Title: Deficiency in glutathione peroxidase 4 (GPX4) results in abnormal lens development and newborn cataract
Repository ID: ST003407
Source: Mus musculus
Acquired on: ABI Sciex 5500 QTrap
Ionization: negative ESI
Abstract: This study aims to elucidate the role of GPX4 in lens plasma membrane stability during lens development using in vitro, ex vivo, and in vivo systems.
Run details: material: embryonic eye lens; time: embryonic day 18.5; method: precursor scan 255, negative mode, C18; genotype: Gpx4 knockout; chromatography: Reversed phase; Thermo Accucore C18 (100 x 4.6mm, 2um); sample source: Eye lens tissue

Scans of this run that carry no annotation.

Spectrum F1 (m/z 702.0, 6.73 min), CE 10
+++, above 33% of base peak: 702.0 / 446.2 / 445.2
++, 8-33%: 702.4 / 682.0 / 534.2 / 517.9 / 498.0 / 458.0 / 399.0

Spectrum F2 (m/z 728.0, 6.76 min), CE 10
+++, above 33% of base peak: 727.9 / 668.0 / 647.9 / 501.9 / 463.9 / 448.0
++, 8-33%: 728.2 / 707.9 / 541.9 / 337.0

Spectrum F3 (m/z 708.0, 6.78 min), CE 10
+++, above 33% of base peak: 707.8 / 628.0 / 608.0 / 527.9 / 522.0 / 500.0 / 415.9 / 335.1
++, 8-33%: 478.0 / 360.0

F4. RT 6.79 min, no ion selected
+++, above 33% of base peak: 667.8
+, below 8%: 779.1 / 701.0 / 692.7 / 596.4 / 499.2 / 378.8 / 358.8 / 342.4 / 313.2

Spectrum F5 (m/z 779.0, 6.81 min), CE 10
+++, above 33% of base peak: 778.9 / 738.9 / 439.0 / 303.2
++, 8-33%: 760.9 / 758.8 / 574.9 / 554.9 / 534.9 / 485.0

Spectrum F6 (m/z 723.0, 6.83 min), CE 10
+++, above 33% of base peak: 722.9 / 682.9 / 642.9 / 602.9 / 498.9 / 451.0
++, 8-33%: 702.9 / 622.9 / 538.9 / 454.9

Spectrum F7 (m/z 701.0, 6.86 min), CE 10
+++, above 33% of base peak: 701.3 / 701.1 / 681.0 / 560.9 / 516.9 / 474.9 / 443.0 / 407.0 / 361.1 / 325.2

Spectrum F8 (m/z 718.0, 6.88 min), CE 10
+++, above 33% of base peak: 718.2 / 717.9 / 697.9 / 658.0 / 569.9 / 538.0 / 433.9 / 418.0 / 331.2 / 303.2

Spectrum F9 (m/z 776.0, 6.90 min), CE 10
+++, above 33% of base peak: 776.1 / 775.9 / 755.9 / 655.9 / 564.2 / 417.9 / 375.0 / 321.0 / 304.2 / 303.3

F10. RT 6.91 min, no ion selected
+++, above 33% of base peak: 776.8 / 512.1 / 499.3 / 464.8 / 457.6 / 402.0 / 359.0 / 325.9 / 313.9 / 301.9

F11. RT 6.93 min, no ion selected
+++, above 33% of base peak: 654.7 / 598.2 / 522.0 / 498.0 / 370.5 / 358.6 / 325.0
++, 8-33%: 540.2 / 512.3 / 378.8

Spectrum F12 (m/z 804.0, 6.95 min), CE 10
+++, above 33% of base peak: 804.3 / 515.9 / 368.0 / 303.3
++, 8-33%: 803.8 / 619.9 / 466.0 / 421.0 / 418.0 / 330.1

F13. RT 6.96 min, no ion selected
+++, above 33% of base peak: 597.0 / 547.5 / 499.1 / 475.6 / 373.8 / 362.9 / 359.1 / 339.5 / 326.2 / 323.3

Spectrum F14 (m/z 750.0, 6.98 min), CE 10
+++, above 33% of base peak: 749.9 / 729.8 / 689.9 / 659.9 / 351.1 / 303.3 / 297.3 / 278.2 / 268.3 / 223.2

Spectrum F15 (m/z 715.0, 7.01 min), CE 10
+++, above 33% of base peak: 715.2 / 714.9 / 695.0 / 674.9 / 654.9 / 634.9 / 614.9 / 530.9 / 511.0 / 471.0

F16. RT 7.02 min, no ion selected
+++, above 33% of base peak: 724.7 / 667.9 / 641.9 / 593.6 / 484.0 / 444.1 / 423.2 / 361.1 / 325.2
++, 8-33%: 413.9

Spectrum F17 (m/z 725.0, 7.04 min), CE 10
+++, above 33% of base peak: 725.2 / 724.9 / 704.9 / 679.3 / 347.0 / 305.1 / 303.2 / 301.2
++, 8-33%: 618.9 / 464.9

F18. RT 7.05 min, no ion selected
+++, above 33% of base peak: 667.2 / 552.0 / 484.7 / 423.6 / 372.6 / 326.8
++, 8-33%: 802.1 / 499.8 / 400.3 / 320.3

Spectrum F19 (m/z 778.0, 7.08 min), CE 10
+++, above 33% of base peak: 778.0 / 757.9 / 657.9 / 553.9 / 524.1 / 361.0 / 346.1 / 306.1 / 303.2 / 255.2

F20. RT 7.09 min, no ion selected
+++, above 33% of base peak: 570.8 / 485.5 / 378.4 / 372.8 / 326.7
++, 8-33%: 531.6 / 512.2 / 500.9 / 399.6 / 343.3

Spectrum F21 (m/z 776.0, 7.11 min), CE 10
+++, above 33% of base peak: 775.9 / 755.9 / 716.4 / 715.9 / 675.9 / 636.0 / 565.9 / 463.0 / 304.2 / 303.3

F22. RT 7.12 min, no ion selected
+++, above 33% of base peak: 805.4 / 511.9 / 501.4 / 484.9 / 447.8 / 417.4 / 405.1 / 342.0 / 327.0 / 318.5

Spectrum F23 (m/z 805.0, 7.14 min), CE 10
+++, above 33% of base peak: 805.3 / 804.9 / 618.9 / 509.0
++, 8-33%: 785.0 / 640.9 / 600.9 / 476.9 / 449.0 / 303.3

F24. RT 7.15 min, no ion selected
+++, above 33% of base peak: 605.5 / 540.1 / 372.2 / 359.2 / 327.2 / 302.8
++, 8-33%: 561.0 / 470.8 / 443.0 / 423.7

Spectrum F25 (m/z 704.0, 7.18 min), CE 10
+++, above 33% of base peak: 704.3 / 703.9 / 683.9 / 643.9 / 580.0 / 540.0 / 493.9 / 450.0 / 303.4 / 297.2

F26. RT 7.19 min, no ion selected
+++, above 33% of base peak: 804.8 / 778.5 / 751.6 / 597.7 / 513.9 / 501.2 / 482.9 / 441.2 / 382.0 / 359.0

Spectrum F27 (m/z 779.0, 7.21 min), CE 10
+++, above 33% of base peak: 778.8 / 758.9 / 678.9 / 614.9 / 574.9 / 554.9 / 423.0 / 383.0 / 365.0 / 255.2

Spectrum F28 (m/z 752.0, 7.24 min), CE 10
+++, above 33% of base peak: 751.9 / 303.2
++, 8-33%: 752.3 / 731.9 / 691.9 / 605.9 / 583.9 / 548.0 / 435.0 / 304.2

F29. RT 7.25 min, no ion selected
+++, above 33% of base peak: 605.5 / 559.5 / 509.7 / 500.2 / 484.1 / 448.8 / 359.5 / 327.1 / 320.7 / 302.9

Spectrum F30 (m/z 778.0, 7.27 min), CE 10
+++, above 33% of base peak: 778.4 / 777.8 / 605.3 / 593.9 / 463.9 / 367.0
++, 8-33%: 482.2 / 480.2 / 353.0 / 255.2
